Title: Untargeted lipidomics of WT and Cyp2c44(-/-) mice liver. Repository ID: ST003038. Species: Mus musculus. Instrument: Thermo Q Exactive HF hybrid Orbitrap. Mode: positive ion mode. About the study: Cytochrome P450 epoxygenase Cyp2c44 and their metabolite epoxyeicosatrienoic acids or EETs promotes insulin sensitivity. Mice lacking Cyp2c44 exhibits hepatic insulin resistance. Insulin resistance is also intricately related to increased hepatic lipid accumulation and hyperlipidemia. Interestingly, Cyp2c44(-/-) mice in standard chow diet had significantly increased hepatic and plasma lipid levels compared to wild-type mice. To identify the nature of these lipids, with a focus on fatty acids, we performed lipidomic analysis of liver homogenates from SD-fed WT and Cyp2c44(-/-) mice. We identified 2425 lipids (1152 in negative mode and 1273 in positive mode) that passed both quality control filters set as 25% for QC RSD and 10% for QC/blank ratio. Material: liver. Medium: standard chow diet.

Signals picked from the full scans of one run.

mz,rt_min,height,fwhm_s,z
277.2160,4.13,3.4e6,7,1
554.3226,4.13,1.0e6,4,-
566.3214,4.15,6.1e6,7,1
1087.6717,4.15,3.2e6,8,1
582.2951,4.15,1.9e6,5,1
1093.6243,4.15,1.4e6,5,1
590.3212,4.17,6.7e6,5,1
1111.6716,4.17,4.1e6,4,1
606.2952,4.17,1.7e6,5,1
1135.6713,4.17,1.6e6,4,-
257.1898,4.17,1.6e6,5,-
337.2735,4.18,4.6e6,12,1
325.2372,4.18,4.0e6,10,1
442.3521,4.18,1.9e6,25,-
342.2635,4.18,1.8e6,5,-
293.2109,4.18,1.6e6,11,1
584.3703,4.18,1.1e6,7,-
414.3208,4.20,1.4e6,25,1
1063.6721,4.22,1.7e6,4,-
452.2764,4.24,6.1e6,6,1
520.1200,4.24,1.6e6,5,-
558.2949,4.26,3.8e6,6,1
517.4111,4.26,2.1e6,4,-
862.5578,4.26,1.2e6,6,-
482.3233,4.26,9.9e5,6,1
1045.6254,4.28,6.9e6,5,1
1021.6260,4.28,4.7e6,4,1
384.3467,4.28,1.8e6,6,1
448.3409,4.30,4.6e6,5,1
1027.5791,4.30,3.5e6,5,1
1051.5789,4.30,2.6e6,6,1
1003.5787,4.30,1.3e6,5,1
361.2733,4.30,1.3e6,8,-
257.1898,4.30,1.2e6,5,-
548.2734,4.31,1.4e6,8,1
283.2632,4.33,9.6e5,6,-
414.3366,4.35,2.7e6,6,1
458.3838,4.35,1.8e6,10,1
261.2286,4.35,1.3e6,74,-
566.3214,4.39,2.8e6,7,1
318.3005,4.39,9.2e5,13,-
424.3419,4.40,6.5e6,7,1
367.2840,4.40,1.5e6,20,1
551.4311,4.40,1.3e6,5,-
454.3288,4.40,9.1e5,6,1
340.3210,4.42,4.0e6,10,1
321.2790,4.42,1.2e6,6,-
332.3315,4.46,4.8e6,5,1
342.2639,4.48,2.7e6,7,1
325.2375,4.48,1.2e6,9,-
281.2476,4.49,9.9e5,11,-
542.3207,4.51,8.3e6,6,1
1039.6734,4.51,5.9e6,6,1
1021.6266,4.51,3.3e6,4,1
558.2953,4.51,2.4e6,6,-
520.5576,4.51,9.9e5,4,-
390.3364,4.53,5.1e6,6,1
338.2686,4.53,1.5e6,6,-
369.2999,4.55,3.9e6,6,1
386.3265,4.55,2.0e6,9,1
412.3416,4.55,1.7e6,19,1
307.2268,4.55,1.3e6,8,-
411.3468,4.55,1.1e6,8,-
353.3051,4.55,1.0e6,15,-
508.3394,4.55,9.8e5,6,-
351.2894,4.55,9.0e5,8,-
570.3558,4.59,5.0e6,6,1
500.3945,4.59,9.7e5,22,-
282.2794,4.61,9.2e6,10,1
498.3551,4.61,1.4e6,6,-
372.2289,4.61,1.1e6,5,-
503.4316,4.63,1.7e6,6,1
498.2829,4.63,1.2e6,7,1
530.2873,4.63,9.5e5,4,-
506.2537,4.65,1.6e6,6,-
345.2426,4.65,1.1e6,6,-
456.3679,4.65,1.0e6,57,1
486.3786,4.65,8.8e5,77,1
362.2692,4.66,4.5e6,6,1
604.3612,4.66,1.6e6,9,1
314.2691,4.66,1.4e6,14,-
425.2147,4.68,1.3e6,6,-
285.2214,4.70,2.7e6,17,1
440.2771,4.70,1.4e6,6,1
528.3082,4.72,5.0e6,6,1
301.2165,4.72,3.8e6,6,1
395.3158,4.72,1.2e6,19,1
462.3579,4.72,9.4e5,4,-
297.2429,4.76,3.1e6,10,1
570.3560,4.78,4.8e6,5,1
618.3781,4.78,1.2e6,8,1
342.2641,4.80,3.2e6,6,-
297.2792,4.81,2.3e6,8,1
383.3633,4.81,1.6e6,9,1
314.3057,4.81,1.5e6,8,1
470.3837,4.81,1.5e6,53,1
508.3396,4.83,6.2e6,8,1
438.3577,4.83,4.8e6,6,1
504.3083,4.85,6.0e6,6,1
330.3370,4.85,4.3e6,6,1
426.3575,4.85,1.8e6,7,1
596.3713,4.85,1.4e6,5,-
326.3785,4.85,1.4e6,6,-
708.4095,4.85,1.3e6,17,1
546.3992,4.85,9.6e5,8,1
341.3053,4.85,8.9e5,18,-
357.2426,4.87,9.8e5,5,-
299.2583,4.89,2.1e6,18,1
383.3158,4.89,1.4e6,7,-
502.3735,4.89,1.0e6,11,1
343.2270,4.89,9.9e5,5,-
284.3314,4.91,9.3e6,6,1
440.3733,4.91,2.4e6,7,1
528.3082,4.91,2.2e6,6,1
306.2641,4.91,2.2e6,4,-
289.2375,4.91,2.0e6,4,-
508.3037,4.91,1.5e6,4,-
423.3468,4.91,8.8e5,8,-
414.3577,4.93,9.3e6,12,1
397.3312,4.93,4.2e6,12,1
317.2476,4.93,2.4e6,7,1
419.3135,4.93,1.7e6,11,1
229.1953,4.93,1.5e6,4,-
467.4317,4.95,1.4e6,7,1
309.2787,4.97,6.5e6,10,1
570.3556,4.97,1.9e6,6,-
466.2923,4.97,1.2e6,7,1
670.3927,4.97,9.6e5,11,1
518.3206,4.98,5.8e6,6,1
991.6730,4.98,4.6e6,4,1
351.3256,4.98,4.1e6,7,1
592.3780,4.98,3.4e6,4,1
537.7804,4.98,1.9e6,6,2
534.2946,4.98,1.8e6,4,-
369.3362,4.98,1.7e6,7,-
317.2110,4.98,1.3e6,6,-
592.3248,4.98,1.2e6,8,1
390.2669,4.98,1.1e6,4,-
333.3152,4.98,9.3e5,7,-
293.2475,5.00,3.0e6,8,1
372.3107,5.00,2.5e6,10,1
392.3520,5.00,2.1e6,5,-
506.3593,5.00,2.0e6,6,1
740.4354,5.02,1.5e6,9,1
430.3524,5.02,1.3e6,13,1
754.4516,5.02,1.1e6,8,1
678.3988,5.02,1.0e6,20,1
302.3055,5.04,8.4e6,10,1
652.3827,5.04,2.0e6,8,1
333.2425,5.04,1.6e6,5,-
444.3681,5.06,1.2e6,13,1
504.3078,5.08,3.2e6,6,1
277.2163,5.08,1.7e6,5,-
399.3582,5.08,1.1e6,4,-
666.3984,5.10,2.2e6,8,1
528.3080,5.10,1.5e6,4,-
690.3991,5.10,1.0e6,12,1
394.2777,5.10,9.3e5,5,1
365.3050,5.10,8.9e5,26,-
303.2320,5.12,4.9e6,5,1
202.2163,5.12,2.6e6,216,-
314.2688,5.12,2.2e6,5,-
384.3470,5.13,8.1e6,7,1
256.2271,5.13,4.2e6,5,-
367.3206,5.13,1.7e6,9,1
313.2736,5.13,1.6e6,7,-
704.4145,5.13,1.2e6,11,1
331.2255,5.13,1.1e6,9,-
480.3448,5.13,8.9e5,4,-
572.3711,5.15,4.4e6,5,1
698.3888,5.15,1.2e6,8,1
626.3673,5.15,9.2e5,7,-
618.3943,5.17,8.1e6,4,1
636.3876,5.17,3.2e6,8,1
622.3721,5.17,3.0e6,9,1
317.2475,5.17,1.7e6,7,1
484.3992,5.17,1.5e6,6,-
528.3911,5.17,1.4e6,4,-
736.4405,5.17,1.3e6,8,1
640.3799,5.17,1.3e6,7,-
367.2605,5.17,1.2e6,9,-
748.4412,5.17,1.1e6,12,1
316.2845,5.17,1.0e6,6,-
544.3362,5.19,4.6e6,4,-
310.2456,5.19,4.0e6,4,-
402.3572,5.19,4.0e6,4,1
650.4027,5.19,1.3e6,6,-
902.5408,5.19,1.1e6,18,-
610.3719,5.21,4.8e6,4,-
634.3711,5.21,1.4e6,4,-
1013.6548,5.22,2.2e6,7,-
568.3594,5.24,2.2e6,5,-
478.3281,5.24,2.2e6,7,-
494.5878,5.24,1.7e6,7,-
426.3572,5.25,4.3e6,8,1
1486.9998,5.25,3.3e6,4,1
247.9135,5.25,2.3e6,5,-
248.1644,5.25,1.1e6,5,-
247.9216,5.25,1.1e6,5,-
493.6111,5.26,6.0e6,8,-
